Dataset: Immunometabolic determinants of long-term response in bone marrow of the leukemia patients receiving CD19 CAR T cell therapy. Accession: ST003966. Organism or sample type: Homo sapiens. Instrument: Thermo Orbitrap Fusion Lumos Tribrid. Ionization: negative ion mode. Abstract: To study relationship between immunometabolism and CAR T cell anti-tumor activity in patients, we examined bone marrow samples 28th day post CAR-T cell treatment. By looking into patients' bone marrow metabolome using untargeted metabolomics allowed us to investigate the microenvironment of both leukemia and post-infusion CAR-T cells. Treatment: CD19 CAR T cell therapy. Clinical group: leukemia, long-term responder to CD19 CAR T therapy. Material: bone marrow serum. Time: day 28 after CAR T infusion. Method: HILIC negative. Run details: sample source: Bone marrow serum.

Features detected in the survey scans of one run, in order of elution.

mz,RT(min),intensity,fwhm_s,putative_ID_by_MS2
242.0799,8.48,4.0e6,3,C7H17NO6P-
316.1166,8.48,3.2e6,3,C10H23NO8P-
191.0198,8.48,1.2e6,3,Citric acid; C6H8O7 [M-H]-
127.0513,8.49,6.8e6,4,C5H7N2O2-
128.0353,8.49,2.6e6,4,C5H6NO3-
313.1130,8.50,1.1e7,5,C10H18N4NaO6-
481.1645,8.50,1.3e6,4,
272.0864,8.54,3.9e6,4,
104.0354,8.55,2.3e7,2,C3H7NO3 [M-H]-
74.0247,8.55,2.6e6,3,
231.0598,8.56,4.8e6,3,
278.0004,8.56,2.0e6,4,
104.0353,8.57,2.0e7,4,C3H7NO3 [M-H]-
74.0247,8.57,1.9e6,3,
112.9856,8.60,6.4e6,9,
258.0707,8.60,1.2e6,3,
131.0461,8.62,1.8e7,4,
179.0561,8.62,8.7e6,3,C6H11O6-
239.0772,8.62,6.6e6,3,C8H15O8-
285.0816,8.62,3.8e6,3,
113.0356,8.62,2.9e6,4,
215.0327,8.62,2.2e6,4,
213.0492,8.62,1.3e6,4,
89.0244,8.63,1.2e7,29,C3H5O3-
174.0883,8.67,8.5e6,3,C6H12N3O3-
131.0825,8.67,7.6e6,3,C5H11N2O2-
214.0485,8.67,2.5e6,3,C5H13NO6P-
256.0915,8.68,1.5e6,3,
371.1661,8.68,1.4e6,3,C12H24N6NaO6-
172.9579,8.77,2.2e6,10,
232.9247,8.77,1.5e6,8,
101.0243,8.80,1.5e6,2,C4H5O3-
101.0244,8.82,4.6e6,4,C4H5O3-
131.0462,8.90,2.2e6,3,C4H7N2O3-
112.9858,8.91,6.4e6,2,
154.0622,8.91,4.6e6,9,histidine; C6H9N3O2 [M-H]-
617.7385,8.92,2.3e6,2,
146.0458,8.95,6.5e7,3,C5H8NO4-
315.0810,8.95,7.6e6,3,
191.0198,8.95,6.2e6,3,Citric acid; C6H8O7 [M-H]-
128.0353,8.95,6.2e6,3,C5H6NO3-
195.0449,8.95,5.1e6,3,
337.0631,8.95,4.1e6,3,
359.0450,8.95,2.1e6,3,
102.0560,8.96,3.9e6,2,C4H8NO2-
112.9857,8.98,6.1e6,2,
112.9856,9.01,7.1e6,4,
154.0622,9.01,4.2e6,4,
172.9579,9.01,1.2e6,3,
132.0302,9.05,1.9e7,3,C4H6NO4-
88.0404,9.05,1.6e6,4,
287.0497,9.05,1.3e6,2,
191.0198,9.05,5.6e6,4,Citric acid; C6H8O7 [M-H]-
112.9858,9.05,5.2e6,2,
195.0448,9.05,4.5e6,4,
352.9969,9.05,2.9e6,3,
186.1248,9.09,1.4e6,3,
343.9949,9.11,1.3e7,5,
112.9856,9.14,4.3e6,5,
159.1139,9.16,1.8e6,4,C7H15N2O2-
274.1044,9.18,3.3e6,2,C10H16N3O6-
112.9372,9.23,5.6e6,2,
604.1273,9.24,2.6e6,3,
602.1255,9.24,2.3e6,2,
603.1271,9.24,1.9e6,3,
601.1256,9.24,1.5e6,3,
112.9373,9.25,1.2e7,2,
89.0244,9.25,1.2e7,22,C3H5O3-
173.1044,9.26,2.7e6,4,C6H13N4O2-
96.9599,9.27,3.2e6,2,
145.0982,9.28,1.3e7,3,C6H13N2O2-
191.0198,9.30,8.2e6,5,Citric acid; C6H8O7 [M-H]-
195.0448,9.30,7.7e6,5,
133.0142,9.30,2.4e6,13,Malic acid; C4H6O5 [M-H]-
470.6693,9.30,1.5e6,2,
96.9601,9.31,6.3e7,3,HO4S-
194.9275,9.31,2.3e7,2,
174.9375,9.31,2.3e6,3,
216.9094,9.33,2.2e6,4,
89.0244,9.35,1.1e7,38,C3H5O3-
131.0826,9.35,6.0e6,5,C5H11N2O2-
154.0622,9.35,1.7e6,5,
112.9855,9.36,5.7e6,10,
96.9603,9.38,2.3e6,2,HO4S-
296.0380,9.42,4.5e6,3,C8H14N3O5S2-
239.0166,9.43,1.1e7,4,Cystine; C6H12N2O4S2 [M-H]-
260.9984,9.43,2.3e6,5,
112.9856,9.45,6.4e6,6,
112.9856,9.57,6.6e6,12,
112.9858,9.68,3.4e6,2,
201.0256,9.80,2.3e7,10,
202.0271,9.80,7.5e6,9,
343.0374,9.80,6.7e6,6,
203.0231,9.80,3.3e6,10,
379.0043,9.80,2.7e6,8,
112.9856,9.81,3.5e6,6,
232.9754,10.13,2.6e6,123,
217.0029,10.22,7.6e6,20,
89.0245,10.43,7.5e6,2,C3H5O3-
112.9856,10.45,5.1e6,2,
89.0244,10.46,8.3e6,4,C3H5O3-
89.0244,10.53,8.1e6,3,C3H5O3-
89.0244,10.57,8.3e6,63,C3H5O3-
112.9856,10.57,5.7e6,10,
112.9856,10.65,5.0e6,4,
112.9856,10.81,5.7e6,15,
112.9855,12.11,7.4e6,79,
89.0244,12.20,7.3e6,57,C3H5O3-
112.9856,12.40,6.9e6,16,
112.9856,12.57,7.1e6,4,
116.9287,13.14,1.9e6,2,
112.9856,13.16,7.1e6,37,
89.0246,13.19,4.6e6,2,C3H5O3-
112.9856,13.30,7.0e6,10,
116.9285,13.38,2.3e6,13,
116.9287,13.40,2.1e6,2,
112.9856,13.41,7.7e6,16,
172.9579,13.41,1.8e6,149,
116.9287,13.48,2.1e6,2,
116.9287,13.62,1.8e6,2,
112.9856,13.69,7.2e6,6,
112.9856,13.87,7.3e6,2,
112.9856,13.93,7.2e6,5,
255.2329,14.36,3.1e6,190,
112.9858,14.82,8.4e6,2,
116.9287,14.82,2.0e6,2,
112.9857,14.84,8.3e6,3,
112.9857,14.89,8.8e6,4,
287.9942,14.94,5.9e6,35,
293.1759,14.94,2.5e6,109,C17H25O4-
311.1687,14.94,2.3e6,109,C17H27O3S-
325.1844,14.94,1.8e6,100,C18H29O3S-
89.0244,14.95,4.1e6,5,C3H5O3-
112.9857,14.96,8.8e6,5,
283.2642,14.96,3.8e6,146,
116.9285,14.97,2.2e6,10,
